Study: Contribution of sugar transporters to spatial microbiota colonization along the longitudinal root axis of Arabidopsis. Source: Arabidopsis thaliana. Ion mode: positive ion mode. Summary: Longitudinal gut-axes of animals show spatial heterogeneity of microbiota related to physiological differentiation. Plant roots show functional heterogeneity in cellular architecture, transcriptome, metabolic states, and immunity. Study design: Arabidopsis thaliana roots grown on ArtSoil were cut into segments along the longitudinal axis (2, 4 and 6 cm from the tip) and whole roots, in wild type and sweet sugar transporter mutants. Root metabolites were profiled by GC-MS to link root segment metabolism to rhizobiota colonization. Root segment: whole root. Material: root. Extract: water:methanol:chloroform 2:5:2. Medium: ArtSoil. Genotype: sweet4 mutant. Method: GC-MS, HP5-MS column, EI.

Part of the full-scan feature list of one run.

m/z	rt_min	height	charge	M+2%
163.0	5.14	5.1e4	1	14
176.1	5.15	3.9e4	1	-
146.1	5.15	3.3e4	-	-
171.1	5.16	6.7e5	1	8
186.1	5.16	4.0e4	1	10
151.0	5.17	2.2e5	1	8
258.0	5.17	5.3e4	1	8
131.0	5.17	4.8e4	-	-
204.1	5.17	4.7e4	1	9
66.0	5.17	3.1e4	-	-
184.0	5.36	2.7e5	1	4
214.0	5.36	1.2e5	1	-
229.1	5.36	4.8e4	1	-
103.0	5.36	4.4e4	-	-
143.0	5.36	3.4e4	1	5
140.0	5.36	2.3e4	1	-
73.1	5.38	4.3e5	1	20
200.1	5.38	3.6e5	1	4
108.0	5.38	4.8e4	1	-
89.0	5.38	4.5e4	-	-
199.0	5.38	4.0e4	-	-
88.1	5.38	3.2e4	-	-
80.0	5.38	2.6e4	-	-
191.1	5.40	5.4e4	1	10
103.0	5.40	3.5e4	-	-
66.0	5.40	2.2e4	-	-
281.0	5.41	7.9e4	1	18
221.1	5.42	1.3e5	1	13
263.1	5.42	3.3e4	1	-
71.1	5.52	5.0e4	-	-
85.1	5.52	3.9e4	-	-
70.1	5.52	2.2e4	-	-
113.0	5.60	4.1e4	1	-
85.1	5.67	2.6e4	-	-
104.0	5.69	3.0e4	1	-
89.0	5.69	2.9e4	1	-
119.0	5.69	2.2e4	1	7
71.1	5.76	5.7e4	-	-
70.1	5.76	2.4e4	-	-
102.1	5.82	3.6e4	-	-
131.1	5.88	5.8e4	-	-
152.0	5.95	1.9e5	1	4
166.0	5.95	2.7e4	-	-
167.0	5.95	2.5e4	1	5
207.0	5.97	1.6e5	1	13
295.1	5.98	5.0e4	1	19
71.1	6.14	7.9e4	-	-
85.1	6.14	6.5e4	1	-
70.1	6.14	2.3e4	-	-
84.1	6.14	2.1e4	-	-
207.0	6.17	3.2e5	1	13
295.1	6.17	9.2e4	1	19
199.0	6.19	6.8e4	1	5
71.1	6.21	3.0e4	-	-
85.1	6.21	2.3e4	-	-
117.1	6.23	1.9e5	1	5
191.1	6.23	5.3e4	-	-
190.1	6.23	5.2e4	-	-
219.1	6.23	2.2e4	1	11
66.0	6.23	2.2e4	-	-
173.1	6.32	2.3e4	-	-
72.1	6.51	5.3e4	-	-
201.1	6.63	5.1e4	1	5
71.1	6.64	4.2e4	-	-
85.1	6.64	2.8e4	-	-
105.0	6.66	4.2e4	1	-
136.0	6.66	2.1e4	1	-
187.1	6.68	6.0e4	1	6
103.0	6.68	4.3e4	1	-
116.1	6.70	2.7e5	1	5
102.1	6.88	9.7e4	-	-
169.1	6.89	4.1e4	1	-
154.1	6.89	3.8e4	-	-
97.1	6.89	3.6e4	1	-
83.1	6.89	3.6e4	1	-
281.0	6.92	4.0e4	1	20
169.1	6.95	3.9e4	1	-
154.1	6.95	3.8e4	1	-
83.1	6.95	3.8e4	-	-
97.1	6.95	3.4e4	1	-
84.1	7.00	7.7e4	1	-
265.1	7.00	5.9e4	1	7
183.1	7.00	3.9e4	-	-
211.1	7.00	2.2e4	-	-
226.1	7.00	4.3e4	1	5
152.0	7.08	6.9e4	1	5
167.1	7.08	2.5e4	1	6
147.1	7.14	3.2e6	1	8
73.1	7.14	1.8e6	1	10
133.0	7.14	1.1e6	1	8
220.1	7.14	8.5e5	1	9
235.1	7.14	8.1e5	1	10
146.1	7.14	4.5e5	-	-
160.0	7.14	2.8e5	1	24
86.0	7.14	2.4e5	1	15
72.1	7.14	2.0e5	-	-
131.0	7.14	1.9e5	-	-
100.0	7.14	1.8e5	1	22
89.0	7.14	1.8e5	1	6
103.0	7.14	1.5e5	1	15
205.1	7.14	1.4e5	1	10
190.1	7.14	1.3e5	1	9
174.0	7.14	9.4e4	-	-
117.0	7.14	6.9e4	-	-
132.0	7.14	6.9e4	-	-
119.0	7.14	5.9e4	1	8
163.0	7.14	5.5e4	1	10
70.0	7.14	4.4e4	-	-
115.0	7.14	3.2e4	-	-
66.0	7.14	2.8e4	-	-
118.0	7.14	2.7e4	-	-
116.0	7.14	2.3e4	-	-
175.0	7.14	2.2e4	-	-
155.0	7.17	3.3e4	1	22
142.0	7.17	3.0e4	-	-
71.1	7.21	2.5e4	-	-
86.1	7.28	1.2e5	1	-
216.1	7.45	2.1e4	1	10
180.1	7.47	8.2e4	1	5
165.0	7.47	2.7e4	1	6
70.1	7.51	5.2e4	-	-
281.0	7.52	1.6e5	1	18
86.1	7.52	1.0e5	1	-
369.1	7.52	6.0e4	1	25
241.0	7.57	2.4e5	1	9
163.0	7.57	3.4e4	1	13
133.0	7.57	2.6e4	-	-
211.0	7.57	2.2e4	1	9
256.1	7.57	2.2e4	1	11
132.1	7.68	2.5e5	1	-
73.1	7.68	1.9e5	1	-
89.0	7.68	3.0e4	1	-
102.1	7.68	4.3e4	-	-
176.1	7.68	2.9e4	1	8
211.0	7.69	4.3e4	1	8
71.1	7.74	1.9e5	-	-
85.1	7.74	1.2e5	1	-
70.1	7.74	4.1e4	-	-
170.2	7.74	3.3e4	1	-
84.1	7.74	3.0e4	-	-
99.1	7.74	2.9e4	-	-
98.1	7.74	2.8e4	-	-
127.1	7.74	2.8e4	1	-
113.1	7.74	2.4e4	1	-
112.1	7.74	2.1e4	-	-
71.1	7.89	2.2e4	-	-
73.1	7.93	1.8e5	1	-
134.0	7.93	8.4e4	1	20
110.0	7.93	6.5e4	1	-
228.1	7.93	2.5e5	1	5
184.0	7.93	1.2e5	1	4
144.1	8.00	4.6e5	1	5
73.1	8.00	1.4e5	1	-
218.1	8.00	1.1e5	1	10
281.0	8.16	1.0e5	1	17
369.1	8.17	3.4e4	1	26
189.1	8.20	9.1e4	-	-
171.1	8.20	7.7e4	1	18
73.1	8.28	1.0e5	1	-
117.1	8.28	4.9e4	1	14
180.1	8.28	3.6e4	1	5
116.0	8.28	2.1e4	-	-
131.1	8.28	6.0e4	1	-
179.0	8.33	6.8e4	1	5
105.0	8.33	3.6e4	-	-
135.0	8.33	3.4e4	1	7
65.0	8.42	2.2e4	-	-
175.1	8.43	7.2e5	1	1
190.1	8.43	1.4e5	1	1
91.1	8.43	3.1e4	1	6
117.0	8.43	2.2e4	-	-
132.1	8.45	7.4e4	1	-
116.0	8.45	6.3e4	-	-
85.1	8.46	4.3e4	1	-
71.1	8.46	3.0e4	-	-
201.1	8.46	3.2e4	1	6
131.0	8.51	2.7e4	-	-
84.1	8.52	4.8e4	-	-
174.1	8.57	4.4e5	1	8
73.1	8.57	1.0e5	1	-
100.0	8.57	4.9e4	1	9
86.0	8.57	3.9e4	1	8
158.1	8.62	1.6e5	1	4
71.1	8.64	6.9e4	-	-
85.1	8.64	5.4e4	1	-
218.1	8.65	3.8e4	1	-
299.1	8.66	8.4e6	-	-
205.1	8.66	2.2e5	1	-
147.1	8.66	5.8e5	1	11
117.0	8.66	8.8e4	1	-
103.0	8.66	7.6e4	-	-
300.1	8.66	4.2e6	-	-
314.1	8.66	3.3e6	1	14
301.1	8.66	2.4e6	1	5
73.1	8.66	2.0e6	1	7
283.1	8.66	1.0e6	1	15
207.0	8.66	8.1e5	1	17
133.0	8.66	6.2e5	1	-
193.0	8.66	5.7e5	1	22
191.0	8.66	4.5e5	1	-
211.0	8.66	4.3e5	1	9
225.0	8.66	3.8e5	1	-
135.0	8.66	2.2e5	1	-
131.0	8.66	1.7e5	-	-
189.0	8.66	1.4e5	-	-
227.0	8.66	1.2e5	1	7
269.0	8.66	1.2e5	1	13
151.0	8.66	1.2e5	1	14
221.1	8.66	1.1e5	1	19
115.0	8.66	8.7e4	-	-
181.0	8.66	8.5e4	1	22
119.0	8.66	8.4e4	-	-
137.0	8.66	6.9e4	1	11
179.0	8.66	6.5e4	1	-
177.0	8.66	6.4e4	-	-
121.0	8.66	5.7e4	1	28
165.0	8.66	5.4e4	1	-
253.0	8.66	5.2e4	1	-
267.0	8.66	5.0e4	1	-
255.0	8.66	4.2e4	1	12
105.0	8.66	4.1e4	-	-
132.1	8.66	3.4e4	-	-
190.0	8.66	3.3e4	-	-
163.0	8.66	3.1e4	1	-
167.0	8.66	3.0e4	1	-
197.0	8.66	2.4e4	1	-
87.0	8.66	2.1e4	-	-
180.0	8.83	3.6e4	1	5
130.1	8.87	2.8e4	-	-
158.1	8.87	1.4e5	1	5
73.1	8.87	8.7e4	1	-
117.1	8.87	3.8e4	1	7
218.1	8.87	3.1e4	-	-
219.1	8.87	2.6e4	-	-
102.1	8.90	8.3e4	1	5
115.1	8.90	2.1e4	-	-
142.1	8.92	4.9e4	1	5
174.1	9.03	1.2e5	1	9
248.1	9.03	2.7e4	1	12
147.0	9.04	3.6e5	1	9
73.1	9.04	9.5e4	1	-
247.1	9.04	4.7e4	-	-
341.0	9.10	3.7e4	1	22
71.1	9.14	3.2e4	-	-
85.1	9.14	2.3e4	1	-
245.1	9.38	2.6e4	1	11
215.1	9.51	3.7e4	1	-
145.1	9.52	3.7e5	1	-
115.1	9.52	3.7e5	1	7
97.1	9.52	3.4e5	1	4
127.1	9.52	2.1e5	-	-
129.1	9.52	1.5e5	1	17
69.1	9.52	1.1e5	-	-
111.1	9.52	8.1e4	1	28
128.1	9.52	7.3e4	-	-
109.1	9.52	7.2e4	-	-
72.1	9.52	4.8e4	-	-
71.1	9.52	4.6e4	-	-
83.1	9.52	3.6e4	-	-
87.1	9.52	3.1e4	1	19
201.2	9.52	2.6e4	1	3
85.1	9.52	2.5e4	-	-
114.1	9.52	2.3e4	-	-
84.1	9.52	2.3e4	-	-
241.1	9.55	3.3e4	1	10
73.1	9.60	6.2e5	1	13
100.1	9.60	2.1e5	1	7
116.0	9.60	6.6e4	-	-
117.0	9.60	4.4e4	-	-
132.0	9.60	3.2e4	-	-
190.1	9.60	3.0e4	-	-
103.0	9.60	2.7e4	1	14
130.0	9.60	2.5e4	-	-
115.1	9.60	2.3e4	-	-
204.1	9.61	2.0e6	1	9
218.1	9.61	1.2e6	1	9
147.1	9.61	3.6e5	1	11
188.1	9.61	1.8e5	-	-
278.1	9.61	1.4e5	1	15
306.1	9.61	9.5e4	1	14
189.1	9.61	7.3e4	-	-
133.0	9.61	6.6e4	-	-
216.1	9.61	6.0e4	-	-
114.1	9.61	4.1e4	-	-
131.0	9.61	3.1e4	-	-
156.1	9.65	5.5e4	1	4
141.1	9.72	3.0e4	1	6
117.0	9.82	2.9e4	1	7
201.2	9.83	2.5e4	1	-
218.1	9.90	4.4e5	-	-
219.1	9.90	4.1e5	1	11
73.1	9.90	3.3e5	1	-
117.1	9.90	2.3e5	1	5
292.1	9.90	1.1e5	-	-
101.1	9.90	9.6e4	-	-
129.1	9.90	5.0e4	-	-
100.1	9.90	5.0e4	-	-
293.1	9.90	4.2e4	1	7
203.1	9.90	3.6e4	-	-
202.1	9.90	3.5e4	-	-
131.0	9.90	3.2e4	-	-
130.0	9.90	2.9e4	-	-
133.0	9.90	2.8e4	-	-
132.0	9.90	2.1e4	-	-
291.1	9.90	1.8e5	-	-
128.1	9.90	5.1e4	-	-
320.1	9.90	3.1e4	1	15
71.1	9.91	1.4e5	1	-
85.1	9.91	1.0e5	1	8
99.1	9.91	3.2e4	-	-
70.1	9.91	2.4e4	-	-
69.0	9.91	2.2e4	-	-
127.1	9.91	2.1e4	-	-
221.1	9.99	4.6e4	1	14
201.1	10.04	2.9e4	1	6
160.1	10.22	6.6e4	1	-
73.1	10.22	6.3e4	1	-
130.0	10.22	2.7e4	-	-
243.1	10.46	4.1e4	1	11
155.1	10.78	2.4e4	1	5
281.0	10.89	3.3e4	1	18
147.1	10.93	3.6e5	1	10
73.1	10.93	2.9e5	1	-
233.1	10.93	1.5e5	1	10
245.0	10.93	7.9e4	1	11
189.1	10.93	6.0e4	-	-
190.1	10.93	5.2e4	-	-
133.0	10.93	4.4e4	-	-
191.1	10.93	4.0e4	-	-
175.0	10.93	3.5e4	1	18
335.1	10.93	3.2e4	1	16
307.1	10.93	2.8e4	1	13
101.0	10.93	2.4e4	1	-
265.1	10.93	2.4e4	1	13
217.1	10.93	2.2e4	1	16
73.1	11.03	5.3e4	-	-
116.1	11.03	2.1e4	-	-
117.1	11.03	3.2e4	1	9
159.1	11.11	1.5e5	1	6
73.1	11.11	9.5e4	1	-
83.1	11.11	8.2e4	1	-
155.1	11.11	8.1e4	1	5
143.0	11.11	4.7e4	1	27
69.0	11.11	3.6e4	-	-
139.1	11.11	3.0e4	1	27
231.1	11.11	2.2e4	1	8
213.1	11.11	2.2e4	-	-
97.1	11.11	7.1e4	1	7
75.0	11.11	6.0e4	1	-
216.1	11.11	5.5e4	1	7
245.1	11.11	4.8e4	1	6
215.1	11.11	4.6e4	-	-
117.0	11.11	3.1e4	1	9
174.1	11.15	2.2e4	-	-
176.1	11.23	4.6e4	1	10
217.1	11.23	4.4e4	-	-
232.1	11.25	5.3e5	1	9
218.1	11.25	1.0e5	1	9
100.1	11.25	7.4e4	1	7
202.0	11.25	4.3e4	1	25
188.1	11.25	4.3e4	1	13
73.1	11.25	2.5e5	1	-
156.1	11.27	8.7e5	1	5
230.1	11.27	7.7e4	1	-
258.1	11.27	1.0e5	1	10
84.0	11.28	5.8e4	-	-
73.1	11.33	1.5e5	1	-
86.0	11.33	4.6e4	1	6
142.1	11.33	2.2e4	-	-
174.1	11.33	7.1e5	1	8
147.1	11.33	2.5e5	1	9
304.1	11.33	2.4e5	1	14
246.1	11.33	3.5e4	1	11
216.1	11.33	3.5e4	1	13
143.0	11.33	2.9e4	-	-
100.0	11.33	2.8e4	-	-
172.1	11.33	2.4e4	-	-
97.1	11.39	4.1e4	1	22
173.1	11.39	5.7e4	-	-
155.1	11.39	4.6e4	-	-
117.0	11.39	2.9e4	1	8
314.1	11.40	3.0e4	1	17
263.2	11.46	4.2e5	1	6
73.1	11.46	8.0e4	1	-
278.2	11.46	6.9e4	1	7
239.0	11.51	2.2e4	1	13
220.1	11.60	2.3e4	-	-
218.1	11.60	2.1e4	-	-
221.1	11.62	2.1e4	1	15
217.1	11.69	2.7e4	1	10
383.2	11.79	2.6e4	1	11
363.1	11.79	2.4e4	1	8
148.1	11.80	2.1e5	1	-
174.1	11.80	9.6e4	1	5
116.0	11.93	2.4e4	-	-
73.1	11.93	7.8e4	-	-
159.1	11.93	5.8e4	1	8
306.1	11.94	2.3e4	1	17
117.0	11.94	2.2e4	-	-
342.1	12.04	4.6e4	1	17
